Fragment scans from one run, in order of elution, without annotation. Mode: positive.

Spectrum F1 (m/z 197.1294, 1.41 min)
peak_mz <- c(174.9731, 192.9866, 138.9546, 176.9743, 156.9677, 175.9776, 194.9930, 97.0140, 152.9542, 134.9413, 107.0566, 136.0753, 172.9597, 122.9449, 84.0861, 121.0275, 186.9726, 146.0656, 159.0449, 95.0296, 121.0854, 105.0737, 152.0878, 186.0429, 84.9651, 108.0473, 195.0793, 151.0832)
height <- c(100, 22, 20, 18, 17, 12, 9, 8, 7, 7, 7, 7, 7, 6, 6, 6, 6, 6, 6, 6, 6, 5, 5, 5, 5, 5, 5, 5)

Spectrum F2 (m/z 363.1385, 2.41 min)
peak_mz <- c(304.0904, 260.1038, 278.1135, 305.0973, 232.1063, 258.0859, 150.0551, 175.0912, 175.1188, 279.1183, 190.0778, 110.0765, 322.2142, 205.0995, 111.0580, 276.1014, 219.0841, 176.0766, 248.0955, 121.0673, 276.1364, 93.0642, 167.0688, 220.1291, 326.0678, 231.0701, 271.0755, 228.0945)
height <- c(100, 49, 44, 33, 20, 18, 16, 12, 11, 10, 9, 9, 9, 8, 8, 7, 7, 7, 7, 6, 6, 6, 6, 6, 6, 5, 5, 5)

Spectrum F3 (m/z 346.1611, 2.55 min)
peak_mz <- c(285.1354, 284.1256, 346.1649, 184.0764, 185.0843, 186.0882, 286.1368, 86.0402, 198.0919, 168.0836, 127.0919, 134.0990, 256.1371, 130.0922, 155.0809, 182.1067, 150.0620, 128.0714, 123.0432, 129.1076, 111.0941, 244.1094, 101.0675, 166.0690, 285.0964, 130.0717, 110.0754, 180.0815)
height <- c(100, 74, 34, 33, 25, 18, 16, 14, 13, 11, 10, 10, 10, 9, 9, 9, 8, 8, 8, 8, 7, 7, 7, 7, 7, 7, 6, 6)

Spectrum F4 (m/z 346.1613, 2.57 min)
peak_mz <- c(285.1332, 284.1277, 184.0764, 186.0900, 346.1653, 185.0896, 286.1350, 246.1114, 198.0951, 168.0821, 256.1331, 285.0858, 165.1068, 156.0845, 233.0940, 189.0121, 287.1436, 132.0461, 211.1137, 110.0749, 176.0734, 301.1148, 268.1261, 188.0741, 175.0886, 203.0703, 166.0688, 116.0765)
height <- c(100, 47, 32, 32, 30, 24, 20, 13, 13, 13, 8, 8, 6, 6, 6, 5, 5, 5, 5, 5, 5, 5, 5, 5, 4, 4, 4, 4)

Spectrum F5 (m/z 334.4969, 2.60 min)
peak_mz <- c(136.0770, 110.0747, 252.1103, 173.1310, 86.1012, 137.0812, 115.0926, 210.1331, 179.0962, 166.0591, 120.0858, 175.1215, 126.0582, 156.0484, 158.0922, 214.0748, 141.1073, 305.9952, 281.0820, 215.1143, 152.0706, 195.0805, 148.1162, 218.0570, 289.0609, 167.0749, 184.1121, 190.0618)
height <- c(100, 43, 28, 21, 19, 17, 14, 13, 12, 11, 11, 11, 10, 10, 10, 10, 10, 10, 9, 9, 9, 9, 8, 8, 8, 8, 8, 8)

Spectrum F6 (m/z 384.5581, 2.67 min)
peak_mz <- c(136.0649, 257.0128, 128.0730, 137.0659, 120.0886, 147.1140, 379.0346, 158.0671, 203.0579, 129.1114, 212.1032, 340.2261, 141.0686, 148.1164, 187.1157, 297.1438, 276.1560, 112.0826, 186.0764, 173.0932, 219.0804, 309.0990, 154.0896, 173.0208, 244.1548, 261.0299, 282.0824, 336.9724)
height <- c(100, 17, 15, 14, 13, 12, 12, 12, 12, 11, 11, 11, 11, 10, 10, 9, 9, 9, 9, 9, 8, 8, 8, 8, 8, 8, 8, 8)

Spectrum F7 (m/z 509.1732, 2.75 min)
peak_mz <- c(170.0627, 214.0871, 144.0840, 331.1316, 215.0831, 186.0917, 197.0837, 182.0935, 127.0417, 238.0882, 185.0849, 191.0573, 210.0907, 159.0790, 216.0909, 184.0744, 281.0913, 311.1048, 239.0897, 221.0971, 256.0942, 188.0774, 171.0662, 241.0984, 257.0966, 284.0895, 251.1042, 175.1152)
height <- c(100, 58, 24, 18, 17, 17, 16, 15, 15, 14, 14, 14, 14, 13, 13, 12, 11, 10, 10, 10, 10, 10, 10, 10, 9, 9, 9, 9)

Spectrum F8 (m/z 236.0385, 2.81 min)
peak_mz <- c(162.0568, 164.0738, 146.0619, 202.0190, 228.0191, 116.0517, 200.0035, 144.0478, 220.0281, 174.0249, 208.0637, 163.0599, 134.0634, 147.0695, 233.9897, 228.0555, 208.0270, 223.0273)
height <- c(100, 25, 16, 11, 9, 9, 8, 8, 8, 7, 7, 7, 6, 5, 5, 5, 5, 4)

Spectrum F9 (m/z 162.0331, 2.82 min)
peak_mz <- c(116.0530, 144.0467, 134.0636, 143.0390, 89.0449, 133.0518, 117.0566, 145.0493, 107.0557, 115.0433, 132.0500, 106.0708, 146.0653, 91.0474, 135.0660, 105.0624)
height <- c(100, 37, 35, 26, 18, 17, 12, 10, 10, 9, 6, 5, 4, 4, 4, 4)

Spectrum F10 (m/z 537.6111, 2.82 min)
peak_mz <- c(208.0616, 471.0714, 162.0567, 453.0607, 209.0640, 472.0703, 454.0592)
height <- c(100, 36, 15, 14, 12, 9, 4)

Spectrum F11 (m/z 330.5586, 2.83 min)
peak_mz <- c(162.0572, 282.0281, 208.0606, 256.0469, 300.0405, 246.0077, 264.0194, 238.0402, 163.0611, 283.0327, 210.0421, 254.0354, 209.0653)
height <- c(100, 68, 28, 20, 17, 12, 12, 9, 9, 6, 6, 5, 5)

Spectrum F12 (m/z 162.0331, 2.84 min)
peak_mz <- c(116.0540, 144.0473, 134.0635, 89.0437, 133.0544, 117.0574, 90.0474, 145.0553, 107.0524, 116.0277, 91.0601, 115.0450, 148.0408, 154.0461, 117.0352, 106.0671, 132.0459)
height <- c(100, 67, 48, 34, 15, 13, 10, 9, 8, 7, 7, 7, 6, 6, 5, 4, 4)

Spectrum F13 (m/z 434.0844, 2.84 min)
peak_mz <- c(230.0425, 162.0572, 208.0606, 282.0265, 190.0489, 163.0405, 300.0367, 264.0155, 283.0318, 209.0661, 246.0073, 297.0744)
height <- c(100, 59, 55, 29, 12, 11, 9, 7, 7, 7, 5, 4)

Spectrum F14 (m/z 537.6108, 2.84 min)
peak_mz <- c(208.0607, 453.0605, 162.0560, 471.0673, 190.0513, 454.0589, 282.0276, 440.2523, 209.0619, 191.0583)
height <- c(100, 49, 38, 20, 16, 13, 10, 8, 7, 5)

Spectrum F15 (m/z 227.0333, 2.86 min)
peak_mz <- c(162.0570, 144.0474, 210.0452, 163.0588, 134.0602, 174.0263, 220.0304, 192.0325, 146.0604, 116.0508, 202.0186, 161.1105, 174.9882, 208.0272, 211.0519, 179.1223, 148.0483, 184.0289)
height <- c(100, 23, 16, 12, 10, 9, 8, 7, 6, 5, 5, 5, 5, 5, 5, 4, 4, 4)

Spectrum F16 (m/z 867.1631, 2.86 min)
peak_mz <- c(453.0592, 471.0717, 454.0568, 472.0707, 208.0665, 230.0412, 457.0495, 455.0771, 86.0681)
height <- c(100, 27, 25, 12, 11, 9, 7, 5, 4)

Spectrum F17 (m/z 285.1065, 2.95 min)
peak_mz <- c(134.0992, 110.0745, 135.1033, 178.0878, 234.9489, 106.0707, 142.0684, 197.0658, 167.0699, 184.0339, 132.0900, 179.0788, 160.0817, 169.0789, 197.1278, 222.0804, 188.0444, 151.0658, 105.0763, 180.0831, 183.0958, 112.0447, 223.9963, 244.0297, 138.0983, 149.0741, 191.1198, 98.0813)
height <- c(100, 28, 15, 14, 12, 11, 10, 10, 9, 9, 9, 9, 9, 8, 8, 8, 8, 8, 7, 7, 7, 7, 7, 7, 7, 7, 7, 7)

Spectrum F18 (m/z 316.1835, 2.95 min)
peak_mz <- c(277.1283, 302.1245, 137.0625, 259.1203, 231.0743, 233.1386, 85.0336, 127.0767, 107.0524, 159.1124, 102.0962, 95.0545, 149.0987, 150.0581, 111.0591, 198.1189, 126.0667, 211.0983, 110.0749, 148.0404, 109.0723, 116.0742, 91.0590, 239.0901, 202.0923, 260.1006, 176.0743, 140.0703)
height <- c(100, 50, 29, 21, 21, 17, 14, 13, 10, 9, 9, 6, 6, 6, 6, 6, 5, 5, 5, 5, 5, 5, 5, 5, 4, 4, 4, 4)

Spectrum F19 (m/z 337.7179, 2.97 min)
peak_mz <- c(258.1453, 185.1297, 157.1351, 147.1152, 86.1006, 234.1232, 276.1571, 129.1050, 240.1361, 130.0891, 185.1665, 229.1154, 84.0851, 162.0579, 213.1593, 201.1245, 284.1946, 241.1265, 206.1172, 87.1044, 158.1383, 187.1430, 235.1089, 186.1677, 202.1234, 136.0771, 259.1505, 335.1632)
height <- c(100, 98, 84, 71, 56, 50, 45, 40, 37, 29, 27, 26, 20, 19, 19, 17, 16, 11, 10, 10, 9, 9, 8, 8, 7, 7, 7, 6)

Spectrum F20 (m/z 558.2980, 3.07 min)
peak_mz <- c(439.1851, 215.1380, 243.1328, 422.1591, 531.3073, 216.1417, 171.1139, 440.1966, 116.0750, 272.1224, 298.1046, 478.2304, 244.1301, 187.1126, 215.1034, 439.1481, 186.0750, 556.3196, 225.1226, 84.0448, 127.0440, 244.0879, 174.0605, 144.0677, 214.1247, 270.1465, 323.0880, 200.1011)
height <- c(100, 84, 83, 29, 18, 17, 17, 16, 16, 15, 15, 13, 13, 12, 12, 11, 10, 10, 10, 10, 10, 9, 9, 9, 9, 8, 8, 8)

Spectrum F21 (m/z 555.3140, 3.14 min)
peak_mz <- c(537.3037, 555.3126, 100.0788, 171.1499, 538.3041, 155.1197, 146.0613, 421.2076, 192.0651, 225.0922, 147.1191, 206.1181, 343.1171, 162.0581, 362.1642, 438.2287, 271.2113, 348.1279, 365.0672, 280.0865, 439.2165, 200.0796, 205.0651, 363.1999, 422.2160, 156.0762, 231.1019, 253.1996)
height <- c(100, 83, 49, 34, 31, 27, 26, 22, 21, 14, 13, 12, 10, 10, 9, 9, 9, 9, 8, 8, 8, 8, 7, 7, 7, 7, 7, 7)

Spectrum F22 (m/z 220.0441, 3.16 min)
peak_mz <- c(146.0634, 162.0565, 184.0102, 202.0140, 217.9999, 147.0678, 144.0483, 114.0957, 128.0525, 163.0529, 144.0182, 103.0598, 129.0707, 130.0642, 193.0672, 202.0513, 176.1288, 203.1519, 204.1411, 124.0116, 191.0558, 89.0443, 106.0700, 143.0893, 162.1064, 205.9857, 163.0934, 170.0151)
height <- c(100, 95, 19, 17, 13, 12, 12, 11, 9, 8, 8, 8, 7, 7, 7, 7, 6, 6, 6, 6, 6, 6, 6, 6, 6, 6, 6, 6)

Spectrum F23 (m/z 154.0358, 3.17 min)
peak_mz <- c(128.0524, 146.0633, 145.0587, 129.0524, 101.0443, 118.0737, 108.0802, 119.0540, 89.0419, 93.0530, 117.0651, 79.0575, 133.0582)
height <- c(100, 61, 27, 8, 7, 7, 6, 6, 6, 6, 6, 5, 5)

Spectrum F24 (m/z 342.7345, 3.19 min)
peak_mz <- c(244.1655, 146.0635, 162.0561, 130.0909, 256.1714, 110.0796, 255.1764, 116.0736, 86.0989, 325.1218, 136.0443, 186.1132, 207.1194, 263.0284, 199.1470, 241.1483, 259.0930, 245.0808, 175.1238, 147.0722, 107.0550, 187.1464, 167.0863, 184.0446, 214.0393, 199.1826, 197.1279, 201.1082)
height <- c(100, 55, 40, 38, 37, 33, 31, 29, 27, 27, 27, 27, 25, 25, 24, 24, 23, 23, 22, 22, 22, 22, 21, 21, 21, 21, 20, 20)

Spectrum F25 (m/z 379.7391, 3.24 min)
peak_mz <- c(336.1930, 157.1345, 156.0793, 86.1021, 258.1412, 129.1019, 217.1244, 218.1529, 201.1234, 136.0729, 263.1353, 173.1300, 146.0586, 119.0562, 110.0720, 374.2326, 199.0693, 259.1421, 231.1075, 317.1662, 329.1160, 147.1135, 218.9989, 276.0960, 335.1198, 251.1456, 183.1202, 100.0773)
height <- c(100, 42, 39, 39, 35, 33, 30, 30, 29, 28, 27, 25, 23, 21, 21, 21, 21, 20, 19, 19, 18, 18, 17, 17, 17, 16, 16, 16)

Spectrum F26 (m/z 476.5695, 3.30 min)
peak_mz <- c(219.1510, 157.1364, 120.0848, 251.1262, 185.1277, 351.0900, 247.1449, 86.1014, 110.0761, 417.2173, 175.1223, 220.1573, 185.1656, 341.0943, 133.0885, 253.0986, 352.0908, 213.1592, 184.0772, 229.0991, 136.0699, 459.2733, 158.1449, 129.1091, 116.0748, 418.2428, 177.1154, 449.7005)
height <- c(100, 79, 77, 45, 45, 42, 29, 22, 22, 21, 19, 19, 18, 16, 14, 12, 11, 10, 10, 10, 9, 9, 9, 9, 9, 9, 8, 8)

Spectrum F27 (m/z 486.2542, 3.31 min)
peak_mz <- c(206.1188, 222.1173, 136.0678, 197.1264, 186.0913, 220.1332, 276.2043, 296.1279, 185.0972, 296.1960, 147.1210, 131.0867, 187.0709, 198.1364, 267.0970, 277.1891, 169.1369, 345.1371, 285.1648, 321.1189, 137.0635, 215.1347, 201.0996, 173.1296, 86.1022, 250.1479, 294.2179, 294.1820)
height <- c(100, 19, 18, 18, 18, 18, 17, 16, 13, 13, 12, 12, 12, 11, 11, 11, 11, 11, 10, 10, 10, 10, 10, 10, 9, 9, 9, 9)

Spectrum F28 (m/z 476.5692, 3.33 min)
peak_mz <- c(120.0839, 157.1352, 219.1470, 195.1355, 135.1195, 213.1481, 114.1032, 185.1279, 164.0694, 248.0871, 311.1873, 305.1277, 129.1067, 136.0822, 261.1253, 116.0754, 173.1288, 175.1173, 417.2147, 303.1656, 110.0735, 185.1651, 306.1220, 247.1383, 143.1187, 177.1210, 131.1361, 253.1385)
height <- c(100, 93, 84, 70, 68, 64, 58, 54, 50, 46, 46, 45, 45, 44, 36, 36, 34, 34, 32, 30, 30, 29, 28, 28, 27, 26, 25, 25)

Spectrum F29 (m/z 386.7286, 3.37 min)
peak_mz <- c(187.1098, 142.0864, 136.0446, 127.0826, 385.2237, 86.1029, 147.1142, 201.0945, 260.2027, 187.0819, 130.0892, 215.1047, 128.0751, 171.1158, 177.0651, 269.1872, 268.1369, 300.0993, 257.0980, 229.1184, 129.1040, 129.0700, 254.1734, 276.0063, 240.1310, 98.0623, 169.0992, 369.2029)
height <- c(100, 24, 21, 20, 17, 13, 12, 11, 11, 10, 9, 9, 9, 9, 9, 9, 9, 9, 8, 8, 8, 8, 8, 8, 7, 7, 7, 7)

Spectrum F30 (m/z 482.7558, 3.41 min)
peak_mz <- c(187.1453, 215.1396, 425.2161, 136.0827, 229.1549, 185.0912, 216.1362, 175.1204, 188.1479, 156.0763, 217.1396, 480.2714, 147.1163, 143.1187, 267.1126, 276.1023, 251.1217, 112.0898, 300.1458, 234.1147, 318.1336, 225.0754, 183.1514, 253.1113, 137.0620, 239.1354, 110.0755, 238.1065)
height <- c(100, 56, 31, 19, 11, 10, 10, 9, 9, 8, 8, 8, 7, 7, 7, 7, 7, 7, 7, 7, 7, 6, 6, 6, 6, 6, 6, 6)

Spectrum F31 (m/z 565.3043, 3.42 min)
peak_mz <- c(199.1808, 284.1970, 227.1778, 86.1013, 565.3035, 136.0788, 563.2375, 228.1789, 229.1539, 136.0639, 200.1823, 175.0876, 387.1920, 235.1470, 213.1295, 265.0929, 180.1015, 269.1277, 228.1347, 276.1641, 143.1181, 326.1345, 262.1004, 265.1239, 317.1499, 147.1207, 308.1044, 221.0900)
height <- c(100, 21, 20, 19, 17, 14, 14, 13, 11, 10, 10, 10, 10, 9, 9, 9, 9, 8, 8, 8, 7, 7, 7, 7, 7, 7, 7, 7)

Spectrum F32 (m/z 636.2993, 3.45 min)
peak_mz <- c(263.1393, 323.1572, 621.3114, 440.2146, 555.2734, 470.2224, 293.1467, 585.2904, 295.1649, 185.1317, 506.2570, 341.1665, 227.1349, 279.1277, 359.1774, 313.1749, 116.0756, 488.2293, 556.2849, 284.1938, 281.1471, 265.1549, 264.1395, 622.3114, 199.1457, 634.3258, 471.2312, 120.0861)
height <- c(100, 51, 47, 43, 34, 25, 21, 20, 14, 11, 11, 11, 10, 9, 9, 9, 8, 8, 8, 8, 8, 7, 7, 7, 7, 7, 6, 6)

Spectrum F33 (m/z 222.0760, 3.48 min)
peak_mz <- c(162.0568, 144.0472, 116.0528, 134.0632, 163.0593, 194.9948, 92.0523, 109.0547, 145.0496, 122.9546, 106.0696, 115.0634, 174.9895, 107.0511, 176.9853, 138.0573, 175.0624, 151.0490, 148.0339, 133.1082, 122.0619, 123.0088, 176.0755, 103.0579, 152.9607, 176.9554, 122.0405, 174.0061)
height <- c(100, 56, 54, 54, 25, 13, 13, 11, 10, 9, 9, 9, 8, 8, 7, 7, 6, 6, 6, 6, 6, 5, 5, 5, 5, 5, 5, 5)

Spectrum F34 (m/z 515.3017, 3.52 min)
peak_mz <- c(146.0847, 206.1178, 259.1642, 207.1218, 239.1721, 287.1571, 515.2994, 223.1454, 144.1057, 277.1961, 136.0811, 86.1013, 425.2419, 137.0841, 205.0725, 84.0852, 157.0789, 175.1170, 243.1375, 205.1335, 212.0942, 130.0900, 244.1697, 98.0996, 215.1396, 126.0934, 239.0783, 217.1014)
height <- c(100, 93, 61, 32, 29, 25, 23, 22, 20, 20, 18, 17, 17, 16, 15, 15, 15, 14, 14, 14, 14, 14, 13, 13, 13, 12, 12, 12)

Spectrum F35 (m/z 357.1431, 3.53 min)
peak_mz <- c(357.1439, 227.0822, 283.0717, 339.1310, 130.0904, 255.0784, 152.1308, 84.0489, 108.0247, 278.1212, 213.1492, 179.0845, 158.0788, 136.0793, 151.0815, 123.0470, 212.0708, 222.0773, 128.0744, 211.1219, 131.0944, 272.0797, 137.0746, 169.0852, 296.1366, 129.1069, 181.0844, 178.1339)
height <- c(100, 45, 16, 11, 8, 8, 8, 8, 7, 7, 7, 7, 7, 7, 6, 6, 6, 6, 5, 5, 5, 5, 5, 5, 5, 5, 5, 5)

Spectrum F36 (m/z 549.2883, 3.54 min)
peak_mz <- c(223.1433, 251.1402, 263.1372, 116.0747, 120.0826, 136.0795, 207.1096, 223.1113, 130.0887, 187.0705, 425.2338, 213.1216, 231.1122, 275.1140, 264.1401, 86.1014, 259.1669, 130.0542, 110.0741, 224.1520, 211.1393, 326.1741, 186.0885, 252.1333, 204.1368, 173.1330, 169.1343, 177.0672)
height <- c(100, 35, 31, 24, 20, 15, 13, 12, 11, 11, 9, 9, 9, 8, 8, 8, 8, 8, 8, 7, 7, 7, 7, 7, 6, 6, 6, 6)

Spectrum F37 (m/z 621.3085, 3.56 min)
peak_mz <- c(263.1375, 540.0033, 295.1636, 265.1537, 116.0754, 293.1465, 323.1567, 279.1361, 440.2147, 477.9872, 296.1645, 313.1743, 558.0174, 470.2286, 264.1404, 331.1783, 351.9563, 413.9710, 120.0837, 211.1470, 218.1030, 215.1417, 251.1353, 314.1779, 297.1555, 201.1214, 239.1390, 261.1197)
height <- c(100, 90, 85, 52, 43, 38, 34, 31, 30, 27, 25, 22, 21, 21, 20, 20, 19, 19, 18, 16, 15, 15, 15, 15, 15, 14, 14, 14)

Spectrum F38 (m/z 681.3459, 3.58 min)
peak_mz <- c(681.3478, 253.1543, 429.1996, 236.1273, 401.2038, 254.1580, 412.1737, 213.1254, 341.1004, 177.1040, 663.3343, 384.1816, 593.2615, 136.0792, 285.1162, 665.3185, 634.2548, 214.1561, 237.1293, 378.2353, 430.1978, 392.1618, 515.2028, 519.1946, 313.1030, 402.2035, 541.2924, 661.3168)
height <- c(100, 35, 21, 12, 9, 7, 6, 6, 6, 6, 5, 5, 5, 5, 5, 4, 4, 4, 4, 4, 4, 3, 3, 3, 3, 3, 3, 3)

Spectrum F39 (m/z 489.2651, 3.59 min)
peak_mz <- c(199.1461, 231.1343, 86.1036, 263.1389, 120.0844, 227.1461, 279.1350, 171.1546, 211.1455, 145.0597, 136.0789, 183.1519, 175.1201, 130.0888, 201.1211, 116.0740, 214.1578, 333.1252, 129.1072, 197.1322, 200.1418, 104.0560, 229.1490, 295.1036, 376.1945, 162.0852, 243.1177, 236.1388)
height <- c(100, 53, 30, 28, 24, 23, 20, 19, 19, 19, 17, 15, 13, 13, 13, 12, 12, 12, 12, 11, 11, 11, 11, 11, 10, 10, 10, 10)

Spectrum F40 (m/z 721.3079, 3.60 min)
peak_mz <- c(201.1252, 229.1192, 312.1628, 425.2348, 202.1273, 183.1188, 407.2268, 230.1233, 211.1079, 187.1503, 330.1559, 215.1407, 86.1005, 331.1674, 719.3651, 169.1390, 175.1219, 402.1559, 228.1402, 586.7791, 229.1572, 677.2657, 147.1172, 379.2369, 411.2333, 213.1292, 387.2026, 197.1348)
height <- c(100, 56, 38, 26, 24, 23, 22, 22, 19, 18, 18, 17, 16, 16, 14, 13, 12, 12, 12, 11, 11, 11, 11, 11, 11, 11, 10, 10)

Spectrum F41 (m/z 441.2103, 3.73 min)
peak_mz <- c(225.0917, 267.0994, 441.2111, 157.1097, 285.1080, 120.0861, 147.0475, 98.0654, 226.0959, 223.0782, 136.0648, 229.1051, 176.1104, 180.1059, 265.0862, 179.0707, 140.0837, 204.1042, 201.1228, 283.0934, 144.0839, 286.1130, 115.0942, 169.1772, 105.0752, 177.0555, 227.0683, 191.0969)
height <- c(100, 31, 29, 25, 23, 12, 12, 12, 11, 10, 9, 9, 9, 8, 8, 8, 8, 8, 7, 7, 7, 7, 7, 7, 6, 6, 6, 6)

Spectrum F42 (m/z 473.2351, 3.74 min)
peak_mz <- c(297.1108, 255.1011, 473.2369, 315.1207, 114.1058, 298.1136, 223.0755, 256.1026, 414.1885, 131.1315, 316.1219, 219.0669, 107.0511, 456.2101, 325.1053, 333.1419, 187.1463, 269.1175, 279.1012, 97.0801, 415.1906, 283.0923, 308.1472, 265.0857, 203.0678)
height <- c(100, 95, 52, 47, 40, 19, 19, 17, 17, 16, 14, 10, 9, 8, 7, 7, 6, 6, 5, 5, 5, 4, 4, 4, 4)

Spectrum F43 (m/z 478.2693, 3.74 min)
peak_mz <- c(187.1451, 120.0846, 116.0744, 188.1470, 215.1379, 263.1385, 101.0745, 142.1280, 175.1180, 86.1004, 171.1159)
height <- c(100, 37, 21, 18, 17, 11, 5, 5, 4, 4, 4)

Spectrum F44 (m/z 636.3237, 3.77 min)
peak_mz <- c(263.1382, 323.1586, 377.1889, 585.2900, 555.2770, 349.1960, 621.3082, 359.1796, 440.2162, 470.2261, 341.1715, 524.2571, 295.1618, 506.2422, 331.1873, 293.1477, 279.1333, 426.2007, 236.1096, 362.2054, 116.0713, 541.2620, 471.2210, 488.2381, 636.3240, 313.1744, 297.1415, 586.2947)
height <- c(100, 43, 38, 36, 35, 32, 32, 31, 30, 28, 26, 26, 22, 22, 20, 17, 16, 15, 13, 13, 11, 11, 9, 9, 8, 8, 7, 7)

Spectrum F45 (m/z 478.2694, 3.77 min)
peak_mz <- c(215.1396, 187.1444, 263.1380, 120.0841, 188.1502, 116.0738, 264.1380, 130.0535, 216.1420, 362.2082, 375.0998, 478.2639, 126.0288)
height <- c(100, 95, 74, 41, 21, 19, 19, 17, 15, 11, 8, 5, 4)

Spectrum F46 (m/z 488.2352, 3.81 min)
peak_mz <- c(166.0525, 138.0573, 122.0625, 295.1648, 217.1336, 167.0539, 488.2376, 120.0839, 126.0578, 108.0505, 280.1312, 170.1186, 166.0881, 341.1723, 211.1450, 245.1323, 183.1510, 148.0409, 102.0598, 110.0765)
height <- c(100, 33, 17, 16, 12, 11, 10, 10, 9, 9, 7, 6, 6, 6, 5, 5, 5, 5, 4, 4)

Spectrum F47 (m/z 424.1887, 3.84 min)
peak_mz <- c(180.1045, 254.0683, 124.0824, 272.0784, 335.0514, 110.0765, 195.1489, 130.0658, 86.0984, 181.1074, 136.0677, 233.1042, 84.0880, 195.0875, 148.1201, 127.0458, 233.0417, 191.0842, 120.0849, 247.1416, 131.0524, 225.1625, 341.1103, 213.0685, 219.0513, 166.0554, 171.0231)
height <- c(100, 20, 20, 15, 14, 12, 9, 9, 8, 7, 6, 6, 6, 5, 5, 5, 5, 5, 5, 5, 4, 4, 4, 4, 4, 4, 4)

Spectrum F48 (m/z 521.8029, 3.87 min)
peak_mz <- c(218.1033, 331.1870, 136.0778, 231.1695, 120.0857, 180.1020, 263.1413, 259.1606, 229.1189, 519.2548, 143.1181, 116.0734, 259.1273, 313.1721, 239.1321, 231.1379, 185.1674, 520.2371, 197.0864, 519.2066, 227.1768, 257.1530, 332.1840, 187.1102, 196.0996, 213.1581, 264.1436, 86.1012)
height <- c(100, 72, 27, 26, 23, 22, 21, 21, 18, 17, 17, 15, 15, 14, 14, 14, 13, 13, 13, 13, 12, 12, 12, 11, 11, 11, 11, 11)

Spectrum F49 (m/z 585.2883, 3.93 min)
peak_mz <- c(166.0519, 295.1645, 585.2898, 138.0579, 167.0547, 120.0859, 541.2653, 122.0632, 181.1010, 251.1393)
height <- c(100, 20, 20, 10, 9, 6, 6, 4, 4, 4)

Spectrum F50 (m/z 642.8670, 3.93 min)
peak_mz <- c(295.1398, 212.1040, 408.2242, 313.1487, 426.2372, 589.3020, 136.0782, 642.8737, 272.1713, 409.2068, 296.1259, 390.2155, 599.3892, 184.1082, 371.1626, 381.2179, 215.1395, 312.1899, 263.1404, 195.0788, 294.1812, 410.2152, 640.2134, 197.1312, 385.2487, 251.1153, 199.1108, 641.2664)
height <- c(100, 79, 78, 50, 43, 35, 32, 25, 25, 25, 24, 23, 23, 22, 21, 20, 19, 17, 15, 14, 12, 12, 12, 11, 11, 11, 10, 10)

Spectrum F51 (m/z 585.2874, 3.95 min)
peak_mz <- c(166.0515, 295.1649, 585.2932, 541.2634, 120.0848, 167.0556, 251.1403, 122.0657, 279.1383, 263.1385, 138.0610, 583.3769, 583.3361, 323.1559, 181.0973, 277.1543, 116.0693, 279.1721)
height <- c(100, 32, 27, 13, 12, 11, 11, 9, 8, 8, 6, 6, 6, 5, 5, 5, 4, 4)

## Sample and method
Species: Mus musculus
Instrument: maXis 4G
Study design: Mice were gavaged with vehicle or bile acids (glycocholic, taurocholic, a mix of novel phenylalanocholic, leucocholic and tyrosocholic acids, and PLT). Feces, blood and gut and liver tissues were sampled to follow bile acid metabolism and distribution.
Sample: time: time point 2; treatment: phenylalanocholic, leucocholic and tyrosocholic acid gavage; extract: methanol-water (7:3); material: feces
Title: Bile acids gavage experiment
Tags: bile acids, mice
